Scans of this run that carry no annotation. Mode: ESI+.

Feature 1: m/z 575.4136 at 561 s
[mz:117.9617 int:837; mz:179.1039 int:883; mz:189.0885 int:976; mz:253.9845 int:906; mz:303.0503 int:860; mz:355.1530 int:976; mz:368.2904 int:999; mz:420.1445 int:906; mz:529.5151 int:999; mz:537.3633 int:953]

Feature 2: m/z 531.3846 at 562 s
[mz:101.0565 int:98; mz:122.8467 int:101; mz:174.8569 int:123; mz:298.1198 int:98; mz:304.9564 int:101; mz:324.0569 int:116; mz:417.0473 int:118; mz:440.2185 int:128; mz:455.2990 int:103; mz:531.3911 int:999]

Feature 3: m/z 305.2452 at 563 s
[mz:155.0405 int:161; mz:202.8769 int:143; mz:261.9348 int:148; mz:271.7507 int:139; mz:282.8415 int:206; mz:282.9605 int:148; mz:287.2447 int:139; mz:288.8905 int:282; mz:300.8804 int:148; mz:305.2496 int:999]

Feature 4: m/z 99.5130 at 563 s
[mz:79.0005 int:174; mz:83.9973 int:106; mz:87.0041 int:334; mz:88.0054 int:665; mz:91.0063 int:80; mz:96.0103 int:63; mz:97.0109 int:999; mz:97.0278 int:190; mz:97.1068 int:30; mz:98.0070 int:273]

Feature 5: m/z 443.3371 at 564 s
[mz:153.0054 int:105; mz:180.1149 int:105; mz:184.1398 int:112; mz:223.0994 int:112; mz:322.9827 int:107; mz:364.2556 int:133; mz:375.7849 int:107; mz:383.2119 int:112; mz:422.7584 int:99; mz:443.3359 int:999]

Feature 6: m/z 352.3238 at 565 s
[mz:87.1009 int:63; mz:117.0725 int:86; mz:184.0743 int:999; mz:230.1391 int:83; mz:236.2366 int:92; mz:256.2635 int:63; mz:264.2682 int:418; mz:265.2709 int:116; mz:331.3065 int:69; mz:335.2953 int:153]

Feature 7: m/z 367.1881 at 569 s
[mz:131.0002 int:471; mz:156.9844 int:264; mz:170.9981 int:260; mz:173.0108 int:329; mz:177.0054 int:251; mz:185.0085 int:264; mz:321.1561 int:298; mz:339.1694 int:999; mz:341.1672 int:372; mz:344.1792 int:450]

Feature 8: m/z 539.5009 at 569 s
[mz:127.1134 int:448; mz:171.1062 int:458; mz:314.7893 int:448; mz:396.0773 int:437; mz:436.7977 int:427; mz:477.9989 int:437; mz:495.3787 int:822; mz:498.4989 int:843; mz:507.5054 int:999; mz:516.5127 int:468]

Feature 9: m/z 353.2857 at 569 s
[mz:99.0640 int:91; mz:125.0022 int:108; mz:184.0736 int:999; mz:191.0309 int:81; mz:237.2394 int:75; mz:264.2701 int:505; mz:265.2657 int:128; mz:266.2725 int:77; mz:301.2404 int:95; mz:303.1967 int:160]

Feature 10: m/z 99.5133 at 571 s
[mz:78.9987 int:70; mz:79.9999 int:128; mz:80.9712 int:47; mz:87.0056 int:100; mz:88.0046 int:752; mz:89.0027 int:233; mz:96.0092 int:49; mz:97.0103 int:999; mz:97.0996 int:44; mz:98.0075 int:354]

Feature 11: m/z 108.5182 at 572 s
[mz:77.9992 int:203; mz:82.9966 int:172; mz:88.0051 int:209; mz:88.9985 int:97; mz:89.9033 int:94; mz:90.9506 int:63; mz:97.0085 int:378; mz:98.0146 int:999; mz:99.0137 int:94; mz:106.0160 int:129]

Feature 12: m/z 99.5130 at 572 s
[mz:78.9977 int:79; mz:83.0691 int:52; mz:84.9948 int:66; mz:87.0038 int:199; mz:88.0045 int:531; mz:89.0024 int:162; mz:94.0291 int:66; mz:96.0094 int:65; mz:97.0110 int:999; mz:98.0078 int:211]

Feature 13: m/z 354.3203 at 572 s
[mz:83.0866 int:78; mz:95.0861 int:70; mz:137.1383 int:81; mz:184.0747 int:999; mz:230.1454 int:73; mz:264.2709 int:509; mz:265.2732 int:209; mz:318.0651 int:90; mz:331.3078 int:188; mz:334.2950 int:74]

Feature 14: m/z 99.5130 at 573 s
[mz:78.9970 int:106; mz:83.9987 int:97; mz:85.0218 int:180; mz:87.0063 int:263; mz:87.9378 int:119; mz:88.0051 int:248; mz:89.0004 int:225; mz:96.0094 int:126; mz:97.0091 int:999; mz:98.0092 int:419]

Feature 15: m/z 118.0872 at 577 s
[mz:76.9323 int:97; mz:85.9466 int:25; mz:86.0464 int:31; mz:94.9451 int:15; mz:105.9417 int:18; mz:107.0282 int:36; mz:114.9583 int:23; mz:118.0866 int:999]

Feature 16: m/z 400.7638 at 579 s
[mz:86.0933 int:180; mz:124.1151 int:190; mz:184.0739 int:999; mz:220.9064 int:173; mz:294.1572 int:301; mz:371.2563 int:250; mz:389.2591 int:478; mz:389.7624 int:257; mz:390.2590 int:284; mz:390.7497 int:220]

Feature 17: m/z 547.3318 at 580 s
[mz:263.0468 int:463; mz:319.1097 int:390; mz:320.1167 int:93; mz:375.1719 int:774; mz:376.1765 int:145; mz:431.2368 int:380; mz:432.2395 int:92; mz:487.2983 int:999; mz:488.3030 int:369; mz:509.2810 int:92]

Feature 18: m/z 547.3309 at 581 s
[mz:263.0477 int:470; mz:264.0498 int:77; mz:319.1108 int:399; mz:375.1738 int:865; mz:376.1771 int:233; mz:431.2357 int:346; mz:432.2394 int:86; mz:487.2986 int:999; mz:488.3044 int:220; mz:509.2800 int:72]

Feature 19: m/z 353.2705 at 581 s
[mz:125.0015 int:211; mz:131.0881 int:91; mz:184.0750 int:999; mz:185.0753 int:109; mz:236.2358 int:89; mz:264.2708 int:878; mz:265.2758 int:89; mz:302.1276 int:174; mz:331.3042 int:171; mz:353.2704 int:328]

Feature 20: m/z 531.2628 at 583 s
[mz:263.0457 int:471; mz:307.1562 int:140; mz:319.1111 int:282; mz:375.1744 int:864; mz:376.1763 int:309; mz:400.8519 int:135; mz:431.2310 int:469; mz:487.3023 int:636; mz:489.3032 int:147; mz:531.2677 int:999]

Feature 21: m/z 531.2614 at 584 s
[mz:243.0583 int:80; mz:263.0463 int:394; mz:368.1025 int:82; mz:375.1703 int:279; mz:376.1817 int:204; mz:431.2394 int:263; mz:487.2935 int:211; mz:488.2912 int:142; mz:515.3504 int:112; mz:531.2598 int:999]

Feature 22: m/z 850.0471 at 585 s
[mz:184.0719 int:198; mz:215.9708 int:48; mz:227.9218 int:50; mz:236.9569 int:60; mz:243.9523 int:49; mz:250.9102 int:43; mz:675.9702 int:44; mz:808.0010 int:999; mz:808.9964 int:215; mz:850.0532 int:157]

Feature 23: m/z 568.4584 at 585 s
[mz:175.0245 int:127; mz:243.0843 int:152; mz:311.2935 int:548; mz:368.3535 int:999; mz:369.3690 int:205; mz:384.1079 int:186; mz:509.2790 int:642; mz:531.2644 int:393; mz:565.3346 int:689; mz:566.3309 int:177]

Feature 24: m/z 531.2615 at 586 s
[mz:187.9903 int:118; mz:212.9555 int:131; mz:263.0460 int:269; mz:319.1069 int:281; mz:375.1744 int:331; mz:431.2456 int:232; mz:432.2377 int:120; mz:487.2911 int:430; mz:488.2913 int:114; mz:531.2620 int:999]

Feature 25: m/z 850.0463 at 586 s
[mz:184.0779 int:57; mz:245.9359 int:42; mz:246.9169 int:37; mz:319.9322 int:32; mz:563.9503 int:32; mz:675.9816 int:34; mz:808.0017 int:999; mz:809.0022 int:164; mz:810.0070 int:42; mz:850.0506 int:244]

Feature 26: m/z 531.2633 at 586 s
[mz:263.0457 int:237; mz:319.1168 int:140; mz:320.1190 int:140; mz:346.9605 int:96; mz:359.7373 int:98; mz:375.1684 int:313; mz:376.1700 int:160; mz:487.3053 int:399; mz:488.3072 int:122; mz:531.2603 int:999]

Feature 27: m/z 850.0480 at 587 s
[mz:184.0746 int:69; mz:228.9177 int:31; mz:245.9392 int:32; mz:299.9278 int:28; mz:503.9502 int:27; mz:517.1866 int:29; mz:808.0026 int:999; mz:809.0106 int:161; mz:810.0044 int:45; mz:850.0477 int:231]

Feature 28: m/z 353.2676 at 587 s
[mz:95.0847 int:38; mz:124.9998 int:34; mz:184.0751 int:619; mz:264.2687 int:263; mz:265.2737 int:89; mz:295.2816 int:34; mz:343.7927 int:36; mz:351.2237 int:46; mz:351.2603 int:35; mz:353.2686 int:999]

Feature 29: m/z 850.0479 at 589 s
[mz:184.0719 int:152; mz:350.2624 int:206; mz:350.7691 int:149; mz:353.2667 int:134; mz:359.2429 int:149; mz:515.3964 int:106; mz:515.8973 int:221; mz:524.3807 int:207; mz:808.0009 int:999; mz:808.9985 int:227]

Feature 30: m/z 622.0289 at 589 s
[mz:227.9282 int:38; mz:246.9225 int:54; mz:269.9380 int:42; mz:289.9387 int:41; mz:329.9515 int:36; mz:353.2726 int:55; mz:475.9984 int:39; mz:477.9821 int:61; mz:540.0167 int:101; mz:622.0299 int:999]

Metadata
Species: Homo sapiens
MS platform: maXis 4G
Preparation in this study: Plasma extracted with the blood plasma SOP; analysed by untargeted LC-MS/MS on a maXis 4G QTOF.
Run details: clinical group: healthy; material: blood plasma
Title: Nobel twin study blood plasma
